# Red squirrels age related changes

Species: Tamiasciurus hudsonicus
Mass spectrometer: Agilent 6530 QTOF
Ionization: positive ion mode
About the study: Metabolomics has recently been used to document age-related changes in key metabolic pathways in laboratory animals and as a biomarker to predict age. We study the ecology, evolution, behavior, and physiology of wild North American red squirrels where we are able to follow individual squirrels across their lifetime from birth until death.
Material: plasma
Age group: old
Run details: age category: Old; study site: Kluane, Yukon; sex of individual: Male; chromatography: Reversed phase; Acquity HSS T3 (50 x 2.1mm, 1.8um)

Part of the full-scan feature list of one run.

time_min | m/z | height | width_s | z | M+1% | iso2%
21.07 | 972.818 | 4.3e3 | 3 | - | - | -
21.07 | 389.231 | 3.9e3 | 5 | - | - | -
21.08 | 972.713 | 5.1e3 | 6 | - | - | -
21.08 | 501.319 | 3.8e3 | 5 | 1 | 30 | -
21.08 | 597.434 | 3.8e3 | 3 | 1 | 41 | -
21.08 | 385.227 | 3.3e3 | 3 | - | - | -
21.09 | 378.241 | 1.2e4 | 3 | 1 | 24 | -
21.09 | 239.164 | 2.7e3 | 4 | - | - | -
21.10 | 403.246 | 3.6e3 | 3 | - | - | -
21.14 | 873.937 | 1.2e4 | 7 | - | - | -
21.14 | 874.050 | 8.8e3 | 5 | - | - | -
21.26 | 429.263 | 2.6e3 | 4 | 1 | 33 | -
21.30 | 540.365 | 7.9e3 | 4 | - | - | -
21.30 | 183.174 | 3.5e3 | 3 | - | - | -
21.31 | 964.581 | 2.8e3 | 3 | - | - | -
21.34 | 922.463 | 2.9e3 | 3 | - | - | -
21.35 | 970.677 | 5.1e3 | 4 | - | - | -
21.36 | 971.037 | 3.3e3 | 4 | - | - | -
21.36 | 421.250 | 3.2e3 | 4 | - | - | -
21.37 | 293.188 | 2.8e3 | 4 | - | - | -
21.38 | 223.131 | 8.5e3 | 3 | 1 | 18 | -
21.38 | 253.181 | 3.0e3 | 5 | - | - | -
21.39 | 275.164 | 2.7e3 | 6 | - | - | -
21.40 | 429.261 | 6.6e3 | 6 | 1 | 22 | -
21.40 | 427.277 | 2.9e3 | 5 | - | - | -
21.41 | 400.339 | 1.2e4 | 4 | 1 | 27 | -
21.41 | 468.309 | 6.0e3 | 5 | 1 | 28 | -
21.44 | 533.272 | 7.3e3 | 4 | 1 | 32 | -
21.46 | 295.224 | 7.5e3 | 8 | 1 | 17 | -
21.46 | 255.232 | 4.0e3 | 5 | - | - | -
21.47 | 269.209 | 4.7e3 | 5 | - | - | -
21.47 | 452.315 | 3.7e3 | 4 | - | - | -
21.49 | 489.312 | 3.8e3 | 8 | - | - | -
21.50 | 489.320 | 3.5e3 | 8 | - | - | -
21.51 | 414.359 | 8.2e3 | 4 | 1 | 35 | -
21.51 | 421.241 | 3.9e3 | 3 | - | - | -
21.52 | 535.287 | 5.1e3 | 4 | - | - | -
21.52 | 408.309 | 4.0e3 | 4 | - | - | -
21.52 | 289.176 | 3.6e3 | 4 | 1 | 19 | -
21.52 | 403.247 | 2.6e3 | 9 | - | - | -
21.53 | 282.190 | 3.1e3 | 4 | - | - | -
21.54 | 323.224 | 2.8e3 | 5 | 1 | 24 | -
21.55 | 427.283 | 7.6e3 | 4 | 1 | 28 | -
21.55 | 493.351 | 4.7e3 | 4 | 1 | 44 | -
21.56 | 561.381 | 7.5e3 | 8 | 1 | 40 | 15
21.56 | 777.401 | 1.2e4 | 7 | 1 | 48 | -
21.56 | 561.374 | 7.0e3 | 7 | 1 | 43 | 16
21.57 | 293.210 | 4.0e3 | 5 | 1 | 22 | -
21.59 | 277.179 | 1.3e4 | 3 | 1 | 17 | -
21.59 | 447.271 | 1.3e4 | 9 | 1 | 27 | -
21.59 | 426.357 | 1.1e4 | 3 | - | - | -
21.59 | 375.247 | 2.7e3 | 3 | 1 | 26 | -
21.60 | 319.226 | 1.8e4 | 4 | 1 | 21 | -
21.60 | 279.232 | 1.1e4 | 4 | 1 | 21 | 8
21.60 | 349.236 | 8.3e3 | 4 | 1 | 20 | -
21.60 | 593.403 | 6.6e3 | 3 | 1 | 37 | -
21.60 | 456.309 | 3.5e3 | 3 | 1 | 39 | -
21.61 | 429.263 | 4.7e3 | 5 | 1 | 32 | 79
21.61 | 421.255 | 3.0e3 | 5 | - | - | -
21.62 | 317.209 | 7.4e3 | 4 | 1 | 23 | -
21.62 | 535.289 | 6.9e3 | 4 | 1 | 31 | -
21.63 | 301.216 | 1.2e4 | 7 | 1 | 20 | -
21.63 | 579.421 | 8.9e3 | 4 | 1 | 33 | 9
21.63 | 405.259 | 6.1e3 | 4 | - | - | -
21.65 | 419.245 | 5.3e3 | 2 | - | - | -
21.65 | 253.631 | 2.6e3 | 5 | - | - | -
21.66 | 440.314 | 3.3e3 | 3 | - | - | -
21.66 | 496.311 | 3.5e3 | 5 | - | - | -
21.66 | 503.330 | 2.9e3 | 5 | - | - | -
21.66 | 165.127 | 2.6e3 | 5 | - | - | -
21.67 | 393.235 | 3.3e3 | 5 | - | - | -
21.68 | 341.210 | 9.5e3 | 4 | 1 | 25 | -
21.69 | 455.280 | 9.5e3 | 5 | 1 | 28 | -
21.70 | 199.169 | 7.5e3 | 4 | - | - | -
21.70 | 435.279 | 2.6e3 | 11 | - | - | -
21.71 | 972.595 | 3.2e3 | 3 | 1 | 79 | -
21.71 | 278.639 | 1.7e4 | 4 | 1 | 9 | -
21.71 | 277.215 | 3.6e3 | 5 | - | - | -
21.71 | 287.626 | 2.6e3 | 4 | - | - | -
21.72 | 295.226 | 1.3e4 | 4 | 1 | 20 | -
21.72 | 237.185 | 4.2e3 | 4 | - | - | -
21.74 | 513.319 | 7.6e3 | 4 | - | - | -
21.74 | 489.321 | 3.6e3 | 4 | - | - | -
21.75 | 389.302 | 4.7e3 | 4 | 1 | 32 | -
21.75 | 433.265 | 4.4e3 | 2 | - | - | -
21.75 | 371.293 | 4.2e3 | 4 | - | - | -
21.76 | 429.296 | 1.4e4 | 3 | 1 | 27 | -
21.76 | 476.279 | 9.7e3 | 3 | - | - | -
21.76 | 431.280 | 4.0e3 | 7 | - | - | -
21.77 | 141.959 | 7.3e3 | 28 | - | - | -
21.77 | 494.323 | 7.3e3 | 8 | 1 | 39 | 18
21.77 | 322.271 | 6.5e3 | 3 | - | - | -
21.77 | 403.246 | 5.1e3 | 6 | 1 | 31 | -
21.77 | 516.308 | 4.3e3 | 7 | 1 | 49 | -
21.77 | 489.313 | 3.5e3 | 4 | - | - | -
21.79 | 199.169 | 1.2e4 | 4 | 1 | 13 | -
21.79 | 427.284 | 8.5e3 | 4 | - | - | -
21.79 | 111.117 | 8.0e3 | 3 | 1 | 11 | -
21.79 | 297.242 | 7.6e3 | 6 | 1 | 24 | -
21.80 | 577.407 | 7.8e3 | 4 | 1 | 34 | -
